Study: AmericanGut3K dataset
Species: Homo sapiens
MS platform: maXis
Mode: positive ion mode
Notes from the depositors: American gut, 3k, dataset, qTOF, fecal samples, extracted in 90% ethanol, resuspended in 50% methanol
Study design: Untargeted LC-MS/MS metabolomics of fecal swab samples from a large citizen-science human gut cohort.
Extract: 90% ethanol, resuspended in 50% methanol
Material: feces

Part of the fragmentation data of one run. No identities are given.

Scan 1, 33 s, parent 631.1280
m=138.054 i=7
m=155.975 i=7
m=175.023 i=100
m=181.069 i=6
m=182.074 i=5
m=187.028 i=8
m=188.041 i=5
m=193.039 i=8
m=196.118 i=7
m=204.052 i=8
m=204.095 i=6
m=208.005 i=7
m=216.050 i=11
m=225.089 i=8
m=229.055 i=8
m=250.968 i=7
m=254.009 i=6
m=270.063 i=6
m=294.037 i=7
m=327.058 i=31
m=328.058 i=5
m=344.917 i=5
m=347.991 i=8
m=349.053 i=6
m=376.045 i=7
m=380.079 i=9
m=391.033 i=6
m=398.963 i=6
m=401.187 i=5
m=424.063 i=7
m=432.113 i=5
m=433.042 i=5
m=439.044 i=8
m=461.131 i=9
m=503.165 i=6
m=610.024 i=6

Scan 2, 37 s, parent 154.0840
m=108.046 i=11
m=110.036 i=100
m=115.079 i=15
m=120.025 i=12
m=132.963 i=10
m=135.028 i=14
m=135.095 i=10
m=136.017 i=8
m=136.037 i=14
m=138.014 i=14
m=154.080 i=41

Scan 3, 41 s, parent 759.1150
m=93.075 i=4
m=117.075 i=5
m=121.066 i=28
m=122.072 i=7
m=123.065 i=5
m=138.091 i=35
m=139.094 i=18
m=140.097 i=4
m=148.058 i=5
m=176.062 i=8
m=186.044 i=5
m=212.042 i=5
m=219.105 i=4
m=228.080 i=4
m=250.942 i=7
m=331.952 i=9
m=332.808 i=5
m=353.939 i=7
m=383.077 i=6
m=386.949 i=5
m=386.989 i=5
m=393.966 i=10
m=397.086 i=4
m=401.976 i=4
m=424.929 i=7
m=428.718 i=5
m=466.190 i=5
m=477.978 i=5
m=539.998 i=13
m=551.942 i=5
m=560.621 i=7
m=621.964 i=5
m=622.026 i=100
m=623.026 i=18
m=632.060 i=9
m=657.770 i=5

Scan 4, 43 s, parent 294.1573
m=86.100 i=4
m=116.107 i=5
m=127.040 i=7
m=128.983 i=5
m=132.098 i=8
m=133.110 i=7
m=138.052 i=5
m=144.107 i=11
m=158.079 i=5
m=161.069 i=10
m=167.040 i=5
m=168.065 i=4
m=175.088 i=5
m=179.085 i=5
m=186.073 i=4
m=187.036 i=6
m=193.001 i=4
m=206.046 i=6
m=212.993 i=5
m=230.138 i=36
m=231.134 i=11
m=245.986 i=4
m=247.093 i=5
m=255.009 i=5
m=258.128 i=9
m=258.736 i=6
m=259.074 i=4
m=259.136 i=12
m=260.251 i=4
m=267.046 i=4
m=270.878 i=4
m=275.135 i=6
m=276.078 i=6
m=276.144 i=100
m=277.143 i=20
m=284.137 i=7

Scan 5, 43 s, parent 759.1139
m=116.071 i=3
m=121.065 i=17
m=122.070 i=3
m=138.090 i=34
m=144.993 i=3
m=185.949 i=3
m=187.055 i=4
m=192.823 i=5
m=200.088 i=3
m=270.920 i=3
m=287.954 i=4
m=289.942 i=3
m=291.942 i=3
m=331.961 i=6
m=346.087 i=3
m=348.054 i=4
m=349.972 i=4
m=366.930 i=3
m=376.939 i=4
m=382.004 i=5
m=413.986 i=6
m=436.047 i=3
m=455.993 i=5
m=466.484 i=3
m=475.992 i=4
m=477.990 i=5
m=486.022 i=4
m=522.007 i=3
m=527.394 i=4
m=535.556 i=3
m=540.008 i=10
m=558.005 i=4
m=604.580 i=3
m=622.026 i=100
m=623.032 i=9
m=644.007 i=5

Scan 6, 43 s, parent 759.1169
m=121.064 i=28
m=138.091 i=52
m=139.043 i=4
m=139.095 i=4
m=169.065 i=5
m=183.072 i=5
m=222.004 i=5
m=226.066 i=5
m=226.911 i=4
m=245.935 i=6
m=267.942 i=12
m=271.937 i=4
m=272.160 i=4
m=330.050 i=4
m=334.956 i=4
m=346.026 i=5
m=348.139 i=4
m=352.918 i=5
m=372.976 i=6
m=373.964 i=6
m=426.436 i=5
m=462.011 i=6
m=469.161 i=4
m=476.011 i=7
m=478.518 i=5
m=493.435 i=5
m=570.875 i=4
m=592.350 i=4
m=600.006 i=5
m=621.966 i=5
m=622.035 i=100
m=623.047 i=16
m=659.997 i=5
m=694.996 i=4
m=721.947 i=4
m=739.967 i=8

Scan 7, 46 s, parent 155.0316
m=118.088 i=5
m=121.039 i=5
m=137.043 i=7
m=137.076 i=5
m=138.006 i=7
m=143.038 i=6
m=155.031 i=100

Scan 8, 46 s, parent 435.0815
m=80.945 i=10
m=129.056 i=9
m=152.984 i=10
m=153.988 i=8
m=166.112 i=9
m=169.097 i=9
m=170.996 i=57
m=172.004 i=10
m=172.970 i=10
m=181.098 i=11
m=188.973 i=7
m=189.006 i=76
m=191.024 i=11
m=204.088 i=8
m=207.021 i=66
m=213.083 i=7
m=216.010 i=8
m=221.131 i=9
m=227.156 i=9
m=231.017 i=7
m=235.997 i=8
m=237.082 i=8
m=247.108 i=9
m=264.132 i=10
m=303.041 i=79
m=304.050 i=10
m=306.050 i=7
m=306.130 i=8
m=311.150 i=8
m=321.050 i=100
m=322.971 i=8
m=323.162 i=8
m=345.147 i=11
m=352.148 i=14
m=392.186 i=12
m=433.165 i=9

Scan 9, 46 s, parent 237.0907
m=95.060 i=8
m=110.062 i=9
m=125.995 i=11
m=136.042 i=14
m=146.030 i=6
m=146.059 i=100
m=169.000 i=8
m=171.003 i=5
m=182.046 i=35
m=190.998 i=10
m=191.029 i=8
m=197.091 i=7
m=207.022 i=7
m=207.054 i=6
m=212.992 i=14
m=213.930 i=10
m=218.112 i=5
m=219.073 i=20
m=219.117 i=11
m=221.025 i=8
m=237.091 i=21

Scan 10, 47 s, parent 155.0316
m=82.054 i=4
m=104.013 i=7
m=109.092 i=6
m=109.960 i=5
m=110.062 i=5
m=112.992 i=8
m=118.930 i=4
m=127.088 i=10
m=130.083 i=4
m=131.947 i=8
m=132.961 i=7
m=137.076 i=13
m=149.008 i=5
m=155.032 i=100

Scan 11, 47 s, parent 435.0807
m=81.033 i=7
m=122.074 i=9
m=142.125 i=8
m=151.015 i=5
m=152.985 i=12
m=153.988 i=6
m=156.083 i=7
m=169.098 i=6
m=170.997 i=23
m=172.006 i=10
m=173.100 i=6
m=188.002 i=7
m=189.007 i=50
m=190.011 i=10
m=207.022 i=35
m=207.058 i=7
m=209.062 i=7
m=211.004 i=7
m=213.056 i=6
m=215.144 i=7
m=225.064 i=7
m=257.117 i=8
m=268.047 i=6
m=287.094 i=7
m=292.105 i=6
m=302.162 i=9
m=303.038 i=100
m=321.047 i=87
m=322.049 i=16
m=323.144 i=6
m=329.038 i=6
m=334.985 i=6
m=352.147 i=11
m=382.139 i=6
m=419.184 i=6
m=433.104 i=6

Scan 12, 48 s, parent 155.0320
m=110.061 i=9
m=110.973 i=8
m=112.988 i=5
m=125.967 i=8
m=127.085 i=24
m=128.019 i=9
m=131.001 i=8
m=136.079 i=12
m=137.069 i=23
m=141.944 i=9
m=155.029 i=100

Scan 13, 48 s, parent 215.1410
m=84.080 i=8
m=111.960 i=6
m=112.077 i=8
m=125.011 i=7
m=128.080 i=10
m=129.945 i=6
m=137.058 i=7
m=159.973 i=6
m=169.987 i=5
m=170.060 i=6
m=170.118 i=6
m=170.994 i=6
m=173.042 i=4
m=174.044 i=8
m=179.016 i=8
m=181.141 i=6
m=183.100 i=4
m=188.999 i=6
m=191.967 i=5
m=197.155 i=6
m=203.886 i=6
m=207.016 i=14
m=215.139 i=100

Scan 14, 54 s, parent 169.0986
m=89.058 i=4
m=95.059 i=5
m=123.064 i=7
m=133.087 i=4
m=149.963 i=5
m=151.089 i=23
m=152.092 i=12
m=152.164 i=4
m=152.983 i=4
m=169.097 i=100

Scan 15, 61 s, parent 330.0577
m=85.027 i=8
m=136.062 i=72
m=137.038 i=6
m=137.056 i=6
m=156.183 i=8
m=171.080 i=8
m=183.061 i=9
m=184.060 i=8
m=193.984 i=7
m=206.044 i=9
m=218.105 i=7
m=221.064 i=8
m=222.842 i=6
m=228.974 i=7
m=272.916 i=6
m=286.173 i=8
m=286.781 i=6
m=302.156 i=6
m=312.046 i=8
m=312.180 i=7
m=313.100 i=6
m=319.032 i=10
m=324.982 i=10
m=328.149 i=7
m=328.193 i=7
m=330.061 i=100

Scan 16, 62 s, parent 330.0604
m=98.099 i=7
m=124.902 i=6
m=132.069 i=6
m=136.062 i=52
m=139.062 i=7
m=149.065 i=8
m=152.067 i=5
m=154.942 i=6
m=155.056 i=4
m=156.079 i=4
m=173.126 i=4
m=193.036 i=5
m=194.073 i=4
m=199.109 i=4
m=211.097 i=6
m=214.076 i=6
m=231.100 i=7
m=238.069 i=5
m=249.078 i=4
m=254.148 i=4
m=258.054 i=5
m=276.076 i=5
m=282.123 i=5
m=293.119 i=5
m=300.200 i=4
m=312.037 i=6
m=312.124 i=4
m=318.062 i=7
m=327.856 i=6
m=328.174 i=6
m=328.216 i=6
m=330.058 i=100

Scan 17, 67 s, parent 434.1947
m=114.078 i=21
m=116.069 i=25
m=120.064 i=19
m=142.029 i=20
m=166.060 i=26
m=169.099 i=100
m=201.070 i=57
m=209.084 i=18
m=211.106 i=19
m=217.048 i=17
m=223.178 i=17
m=229.046 i=18
m=235.055 i=17
m=236.056 i=20
m=240.166 i=37
m=253.140 i=24
m=257.107 i=18
m=276.110 i=17
m=288.925 i=17
m=301.174 i=17
m=315.165 i=21
m=321.131 i=23
m=323.156 i=27
m=334.149 i=19
m=345.089 i=19
m=351.000 i=18
m=352.156 i=84
m=358.872 i=23
m=375.160 i=19
m=382.160 i=25
m=387.246 i=19
m=389.081 i=23
m=392.184 i=32
m=398.190 i=24
m=399.991 i=25
m=432.216 i=21

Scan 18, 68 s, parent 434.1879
m=112.040 i=7
m=116.070 i=5
m=119.034 i=3
m=126.091 i=4
m=127.088 i=9
m=140.064 i=3
m=159.060 i=7
m=164.145 i=3
m=169.100 i=7
m=172.002 i=3
m=173.076 i=3
m=175.092 i=3
m=184.149 i=3
m=197.095 i=3
m=198.039 i=4
m=201.071 i=4
m=208.061 i=4
m=224.139 i=4
m=225.108 i=4
m=235.049 i=3
m=240.183 i=3
m=242.112 i=5
m=249.154 i=3
m=251.910 i=3
m=257.112 i=3
m=267.089 i=3
m=272.144 i=4
m=276.322 i=4
m=299.105 i=5
m=317.106 i=4
m=337.070 i=3
m=363.196 i=4
m=392.175 i=4
m=393.157 i=4
m=432.204 i=10
m=434.190 i=100

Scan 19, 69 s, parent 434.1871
m=86.096 i=3
m=146.026 i=3
m=159.056 i=5
m=169.100 i=11
m=170.100 i=3
m=184.147 i=2
m=194.052 i=2
m=196.148 i=2
m=197.088 i=2
m=198.170 i=3
m=201.066 i=4
m=204.088 i=2
m=214.153 i=3
m=226.037 i=2
m=230.132 i=2
m=233.096 i=2
m=235.060 i=2
m=236.081 i=2
m=251.105 i=2
m=252.081 i=2
m=266.086 i=2
m=271.135 i=2
m=281.192 i=2
m=289.045 i=2
m=291.174 i=2
m=306.145 i=2
m=323.152 i=4
m=347.147 i=2
m=350.165 i=2
m=351.022 i=2
m=352.963 i=2
m=366.170 i=2
m=374.176 i=3
m=388.083 i=2
m=432.051 i=2
m=434.190 i=100

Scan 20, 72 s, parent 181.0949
m=85.040 i=6
m=85.107 i=3
m=95.972 i=8
m=97.972 i=5
m=111.967 i=3
m=113.964 i=5
m=123.095 i=5
m=141.954 i=4
m=154.087 i=5
m=157.977 i=4
m=158.974 i=3
m=159.972 i=4
m=163.087 i=59
m=164.088 i=6
m=165.048 i=4
m=181.098 i=100

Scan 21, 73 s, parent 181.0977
m=92.949 i=4
m=95.972 i=5
m=97.969 i=12
m=113.052 i=4
m=113.965 i=5
m=122.056 i=6
m=125.003 i=6
m=133.949 i=13
m=136.952 i=6
m=141.959 i=16
m=157.960 i=4
m=159.974 i=10
m=161.962 i=5
m=163.087 i=49
m=163.942 i=4
m=164.110 i=4
m=177.958 i=5
m=181.099 i=100

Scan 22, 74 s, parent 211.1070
m=86.092 i=9
m=114.055 i=7
m=121.101 i=7
m=143.996 i=11
m=152.068 i=6
m=167.076 i=9
m=168.022 i=6
m=174.088 i=9
m=193.089 i=6
m=195.073 i=7
m=195.116 i=22
m=211.106 i=100

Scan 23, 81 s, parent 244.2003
m=86.098 i=17
m=99.048 i=10
m=100.076 i=27
m=113.066 i=8
m=114.089 i=11
m=115.095 i=5
m=127.046 i=11
m=130.989 i=8
m=132.067 i=56
m=141.101 i=14
m=142.126 i=8
m=142.979 i=10
m=143.115 i=17
m=168.105 i=6
m=171.113 i=5
m=175.109 i=12
m=185.124 i=8
m=186.116 i=9
m=197.124 i=10
m=199.991 i=7
m=207.150 i=9
m=214.997 i=6
m=220.139 i=8
m=221.038 i=9
m=228.124 i=8
m=237.949 i=8
m=244.201 i=100

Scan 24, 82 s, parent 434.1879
m=99.072 i=3
m=112.111 i=5
m=127.049 i=3
m=127.089 i=4
m=129.139 i=3
m=151.083 i=3
m=156.151 i=2
m=169.096 i=8
m=175.051 i=5
m=189.090 i=2
m=196.156 i=3
m=201.071 i=5
m=216.117 i=2
m=218.059 i=3
m=240.176 i=3
m=257.209 i=5
m=266.065 i=2
m=272.143 i=5
m=280.099 i=2
m=289.173 i=4
m=305.133 i=3
m=306.126 i=3
m=310.179 i=2
m=325.154 i=3
m=326.190 i=3
m=350.214 i=3
m=375.170 i=3
m=377.144 i=2
m=379.057 i=3
m=387.028 i=3
m=392.170 i=8
m=392.201 i=3
m=394.953 i=3
m=417.191 i=3
m=418.843 i=2
m=434.191 i=100

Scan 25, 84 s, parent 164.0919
m=112.089 i=7
m=117.003 i=8
m=118.945 i=7
m=120.082 i=8
m=131.049 i=9
m=134.947 i=9
m=137.058 i=5
m=141.993 i=8
m=146.058 i=9
m=147.000 i=11
m=147.046 i=8
m=155.102 i=6
m=164.092 i=100

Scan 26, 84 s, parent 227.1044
m=84.046 i=6
m=86.097 i=8
m=116.071 i=33
m=134.029 i=6
m=136.071 i=16
m=140.988 i=7
m=143.957 i=5
m=156.041 i=8
m=159.011 i=7
m=159.965 i=11
m=161.966 i=6
m=163.939 i=9
m=180.078 i=12
m=181.093 i=11
m=186.958 i=26
m=191.079 i=6
m=201.017 i=7
m=204.976 i=15
m=209.092 i=16
m=209.133 i=11
m=211.008 i=9
m=211.143 i=8
m=213.078 i=7
m=220.041 i=11
m=227.103 i=100

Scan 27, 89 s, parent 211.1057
m=86.061 i=8
m=114.057 i=7
m=137.033 i=9
m=143.998 i=6
m=147.099 i=5
m=167.082 i=7
m=193.047 i=6
m=195.111 i=9
m=211.108 i=100

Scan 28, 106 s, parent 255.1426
m=83.047 i=7
m=125.072 i=14
m=133.089 i=8
m=137.070 i=7
m=152.104 i=6
m=157.048 i=6
m=167.119 i=14
m=168.931 i=7
m=169.134 i=6
m=195.113 i=70
m=197.122 i=10
m=204.931 i=8
m=209.146 i=5
m=210.082 i=8
m=210.123 i=6
m=219.000 i=7
m=231.935 i=7
m=236.938 i=10
m=238.119 i=100
m=239.130 i=11
m=239.153 i=7
m=244.958 i=5
m=248.046 i=10
m=253.200 i=7
m=255.145 i=8

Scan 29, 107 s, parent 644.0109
m=112.070 i=2
m=131.952 i=3
m=220.132 i=5
m=227.100 i=3
m=232.131 i=4
m=307.228 i=4
m=309.929 i=5
m=316.946 i=3
m=336.136 i=4
m=362.057 i=2
m=372.049 i=4
m=373.112 i=2
m=406.200 i=3
m=418.149 i=3
m=422.097 i=2
m=423.154 i=4
m=426.117 i=2
m=429.143 i=3
m=432.126 i=2
m=433.029 i=3
m=459.426 i=2
m=501.985 i=3
m=506.221 i=2
m=511.967 i=4
m=538.743 i=2
m=546.022 i=4
m=547.957 i=3
m=563.082 i=4
m=565.036 i=2
m=566.006 i=3
m=598.041 i=2
m=602.023 i=2
m=620.713 i=3
m=637.978 i=2
m=641.014 i=7
m=644.010 i=100

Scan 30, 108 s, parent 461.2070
m=97.028 i=8
m=113.055 i=13
m=143.072 i=11
m=188.084 i=8
m=216.092 i=11
m=218.069 i=6
m=231.082 i=6
m=239.097 i=7
m=240.085 i=9
m=242.099 i=100
m=242.168 i=11
m=242.850 i=5
m=243.106 i=21
m=250.068 i=6
m=262.088 i=7
m=263.980 i=7
m=278.009 i=6
m=292.080 i=6
m=305.213 i=7
m=319.057 i=11
m=329.154 i=7
m=331.169 i=7
m=333.124 i=8
m=395.132 i=16
m=401.078 i=5
m=423.123 i=6
m=424.980 i=6
m=441.146 i=11
m=443.085 i=5
m=445.189 i=9
m=459.251 i=9
m=459.703 i=7

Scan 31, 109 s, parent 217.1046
m=84.964 i=11
m=86.062 i=7
m=86.096 i=14
m=87.013 i=10
m=90.054 i=8
m=100.076 i=8
m=128.968 i=6
m=130.046 i=11
m=143.996 i=7
m=144.071 i=9
m=148.063 i=17
m=148.965 i=6
m=158.122 i=12
m=162.080 i=7
m=172.932 i=8
m=185.118 i=9
m=189.109 i=7
m=196.102 i=10
m=198.058 i=7
m=200.093 i=8
m=209.075 i=11
m=217.105 i=100

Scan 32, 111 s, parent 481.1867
m=112.047 i=4
m=119.091 i=4
m=136.076 i=4
m=138.034 i=4
m=138.059 i=7
m=157.052 i=4
m=168.071 i=8
m=174.132 i=4
m=204.084 i=15
m=205.091 i=6
m=217.100 i=4
m=221.136 i=7
m=239.082 i=4
m=246.069 i=4
m=264.070 i=4
m=276.077 i=5
m=278.114 i=4
m=279.135 i=4
m=284.997 i=4
m=325.175 i=5
m=332.999 i=4
m=338.108 i=4
m=351.182 i=4
m=381.062 i=5
m=381.131 i=4
m=396.197 i=4
m=396.214 i=5
m=427.186 i=4
m=440.238 i=5
m=444.071 i=4
m=446.880 i=4
m=455.995 i=5
m=458.097 i=4
m=470.694 i=5
m=479.150 i=4
m=481.188 i=100

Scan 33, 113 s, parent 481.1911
m=138.064 i=6
m=139.031 i=4
m=144.067 i=4
m=169.058 i=3
m=176.091 i=3
m=181.969 i=3
m=183.000 i=5
m=184.059 i=4
m=186.077 i=4
m=204.089 i=10
m=205.084 i=3
m=237.134 i=5
m=239.104 i=3
m=251.141 i=3
m=252.055 i=3
m=264.087 i=4
m=276.079 i=4
m=280.073 i=4
m=283.096 i=3
m=285.074 i=3
m=310.037 i=3
m=315.984 i=4
m=318.165 i=3
m=340.992 i=5
m=369.013 i=3
m=393.327 i=5
m=396.199 i=5
m=399.136 i=3
m=416.122 i=4
m=421.176 i=11
m=463.128 i=3
m=463.196 i=7
m=464.184 i=3
m=466.938 i=3
m=478.205 i=4
m=481.192 i=100

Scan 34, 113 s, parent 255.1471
m=84.080 i=3
m=97.031 i=3
m=109.080 i=3
m=112.089 i=3
m=125.072 i=10
m=133.085 i=3
m=137.073 i=5
m=138.954 i=5
m=143.962 i=8
m=151.090 i=4
m=156.089 i=4
m=162.906 i=3
m=164.074 i=3
m=167.007 i=3
m=167.116 i=16
m=170.003 i=3
m=174.046 i=7
m=177.195 i=5
m=178.059 i=3
m=183.109 i=3
m=192.960 i=3
m=194.947 i=2
m=195.113 i=78
m=196.117 i=19
m=210.121 i=3
m=212.117 i=3
m=213.914 i=4
m=220.010 i=6
m=234.056 i=4
m=236.808 i=3
m=238.119 i=100
m=239.096 i=2
m=239.121 i=14
m=239.157 i=4
m=246.146 i=3

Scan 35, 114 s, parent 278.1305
m=97.029 i=61
m=97.063 i=33
m=106.052 i=22
m=113.058 i=78
m=117.059 i=23
m=137.024 i=29
m=139.010 i=24
m=141.104 i=21
m=143.068 i=67
m=145.018 i=43
m=146.018 i=31
m=158.979 i=53
m=163.917 i=28
m=165.023 i=26
m=167.072 i=28
m=167.093 i=32
m=176.990 i=36
m=185.084 i=25
m=194.999 i=30
m=195.113 i=31
m=198.965 i=31
m=201.047 i=27
m=205.108 i=29
m=209.125 i=26
m=209.989 i=27
m=217.069 i=22
m=221.958 i=31
m=233.069 i=83
m=233.134 i=42
m=246.078 i=25
m=251.080 i=100
m=251.138 i=22
m=261.089 i=25
m=268.073 i=30
m=270.135 i=36
m=271.887 i=26

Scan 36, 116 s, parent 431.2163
m=97.855 i=11
m=134.074 i=10
m=157.063 i=8
m=169.972 i=9
m=179.056 i=13
m=185.015 i=8
m=186.068 i=8
m=189.089 i=9
m=198.086 i=11
m=206.093 i=26
m=216.088 i=8
m=217.043 i=11
m=223.065 i=9
m=228.065 i=9
m=234.154 i=8
m=249.014 i=9
m=255.109 i=10
m=289.165 i=8
m=290.134 i=8
m=295.117 i=12
m=304.116 i=8
m=311.170 i=19
m=343.103 i=12
m=366.043 i=12
m=369.049 i=12
m=383.172 i=11
m=395.180 i=17
m=411.185 i=11
m=411.212 i=9
m=412.136 i=13
m=412.179 i=13
m=413.117 i=8
m=413.196 i=15
m=414.181 i=8
m=421.839 i=8
m=431.210 i=100

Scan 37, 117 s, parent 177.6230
m=81.070 i=12
m=85.066 i=14
m=119.051 i=100
m=125.940 i=8
m=158.981 i=7
m=169.127 i=18
m=171.106 i=9

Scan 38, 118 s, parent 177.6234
m=86.101 i=72
m=89.062 i=22
m=102.971 i=44
m=103.125 i=35
m=109.077 i=38
m=116.071 i=60
m=119.051 i=100
m=123.950 i=22
m=130.998 i=25
m=135.047 i=68
m=135.941 i=28
m=149.011 i=26
m=150.010 i=43
m=153.106 i=56
m=153.140 i=36
m=159.965 i=36
m=164.110 i=29
m=171.036 i=39

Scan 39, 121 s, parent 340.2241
m=86.062 i=8
m=86.097 i=14
m=136.055 i=7
m=137.068 i=5
m=151.087 i=5
m=164.059 i=6
m=164.118 i=6
m=166.103 i=7
m=168.107 i=5
m=179.080 i=6
m=187.088 i=5
m=193.092 i=5
m=195.117 i=5
m=210.031 i=5
m=211.107 i=5
m=214.110 i=6
m=216.088 i=5
m=234.184 i=8
m=237.135 i=9
m=239.093 i=5
m=242.081 i=5
m=245.058 i=5
m=254.077 i=7
m=255.139 i=12
m=256.130 i=9
m=261.026 i=5
m=269.146 i=5
m=272.064 i=5
m=306.151 i=5
m=308.161 i=5
m=320.035 i=6
m=322.116 i=5
m=324.129 i=12
m=338.115 i=6
m=338.193 i=11
m=340.224 i=100

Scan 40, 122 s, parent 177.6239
m=83.049 i=27
m=86.090 i=16
m=91.055 i=16
m=101.061 i=98
m=102.090 i=15
m=109.072 i=28
m=110.077 i=39
m=111.098 i=27
m=112.105 i=35
m=119.003 i=19
m=119.026 i=19
m=119.051 i=42
m=128.095 i=23
m=130.996 i=17
m=137.104 i=17
m=140.943 i=15
m=143.041 i=27
m=146.042 i=18
m=146.966 i=47
m=147.082 i=18
m=149.064 i=16
m=150.021 i=18
m=151.089 i=64
m=163.050 i=21
m=169.100 i=100
m=175.914 i=16
